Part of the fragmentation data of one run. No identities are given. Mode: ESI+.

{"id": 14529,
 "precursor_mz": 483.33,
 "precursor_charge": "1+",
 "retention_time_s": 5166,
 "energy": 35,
 "mz_values": [295.20, 311.26, 323.20, 325.11, 341.51, 355.41, 363.18, 374.91, 386.31, 395.48, 422.22, 423.37, 437.49, 439.32, 447.34, 456.67, 465.33, 466.28],
 "intensity_values": [7, 12, 20, 10, 8, 8, 7, 7, 7, 9, 20, 11, 10, 16, 18, 18, 100, 25]}

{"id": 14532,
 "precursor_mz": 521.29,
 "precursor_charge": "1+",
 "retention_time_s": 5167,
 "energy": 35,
 "mz_values": [183.99, 185.12, 309.22, 333.30, 338.24, 345.06, 348.65, 349.32, 351.13, 418.96, 420.17, 447.34, 475.76, 485.34, 502.54, 503.37, 504.28, 520.96],
 "intensity_values": [100, 6, 5, 3, 4, 12, 4, 22, 3, 3, 5, 3, 9, 3, 35, 94, 4, 3]}

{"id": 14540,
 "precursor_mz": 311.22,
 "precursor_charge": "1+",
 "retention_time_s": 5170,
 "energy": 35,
 "mz_values": [275.25, 293.25],
 "intensity_values": [7, 100]}

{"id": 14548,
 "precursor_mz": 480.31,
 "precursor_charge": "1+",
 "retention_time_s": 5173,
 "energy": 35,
 "mz_values": [292.12, 308.37, 310.21, 339.24, 382.52, 418.98, 444.07, 462.17],
 "intensity_values": [4, 3, 9, 65, 2, 3, 3, 100]}

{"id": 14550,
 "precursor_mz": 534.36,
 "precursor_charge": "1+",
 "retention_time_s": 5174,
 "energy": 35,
 "mz_values": [165.72, 184.07, 490.38, 498.47, 516.34],
 "intensity_values": [3, 100, 6, 3, 56]}

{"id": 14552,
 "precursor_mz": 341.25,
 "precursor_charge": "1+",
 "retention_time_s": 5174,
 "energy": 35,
 "mz_values": [108.89, 121.03, 135.01, 149.09, 172.98, 187.04, 245.24, 247.20, 259.14, 295.13, 299.21, 305.28, 309.15, 323.21],
 "intensity_values": [3, 4, 5, 4, 2, 3, 3, 8, 2, 2, 3, 4, 2, 100]}

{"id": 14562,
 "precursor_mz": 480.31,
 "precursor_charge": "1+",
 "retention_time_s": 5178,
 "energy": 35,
 "mz_values": [292.23, 308.38, 310.22, 339.34, 419.02, 462.20],
 "intensity_values": [3, 4, 9, 65, 4, 100]}

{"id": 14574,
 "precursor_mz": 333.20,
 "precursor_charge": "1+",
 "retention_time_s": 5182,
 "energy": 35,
 "mz_values": [108.82, 132.93, 175.01, 177.16, 189.10, 193.00, 195.03, 240.50, 273.22, 277.19, 287.20, 288.85, 297.18, 301.18, 305.22, 314.30, 315.23, 333.39],
 "intensity_values": [4, 4, 4, 6, 4, 5, 100, 4, 7, 13, 14, 7, 6, 6, 15, 5, 44, 13]}

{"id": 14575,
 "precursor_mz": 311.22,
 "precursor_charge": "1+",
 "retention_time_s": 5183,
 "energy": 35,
 "mz_values": [276.18, 294.14],
 "intensity_values": [15, 100]}

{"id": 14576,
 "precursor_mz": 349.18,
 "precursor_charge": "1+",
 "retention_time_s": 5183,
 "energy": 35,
 "mz_values": [176.93, 179.01, 189.24, 194.98, 209.10, 233.29, 279.05, 289.22, 302.85, 305.33, 312.13, 313.20, 321.15, 330.22, 331.20, 332.40, 340.36, 349.18],
 "intensity_values": [9, 11, 8, 19, 8, 7, 6, 7, 10, 11, 16, 10, 12, 34, 100, 6, 11, 14]}

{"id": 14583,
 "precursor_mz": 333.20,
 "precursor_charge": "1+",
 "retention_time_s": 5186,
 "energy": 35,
 "mz_values": [123.08, 193.21, 194.99, 203.38, 206.91, 223.15, 255.53, 261.04, 263.14, 276.23, 277.09, 280.19, 287.25, 289.40, 297.03, 305.28, 314.18, 315.22],
 "intensity_values": [3, 4, 100, 4, 2, 3, 4, 3, 3, 3, 6, 3, 8, 3, 4, 6, 4, 26]}

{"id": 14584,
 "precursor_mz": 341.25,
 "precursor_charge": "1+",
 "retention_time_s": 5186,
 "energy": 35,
 "mz_values": [124.86, 169.11, 275.17, 293.18, 310.94, 323.19, 324.29],
 "intensity_values": [8, 3, 10, 100, 53, 12, 21]}

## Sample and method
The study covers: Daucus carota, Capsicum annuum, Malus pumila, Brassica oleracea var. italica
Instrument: LTQ-FT (Thermo Fisher Scientific)
This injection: organism: Solanum melongena; tissue: fruit; isolate: KDRI2022_SE62_KP006
Project: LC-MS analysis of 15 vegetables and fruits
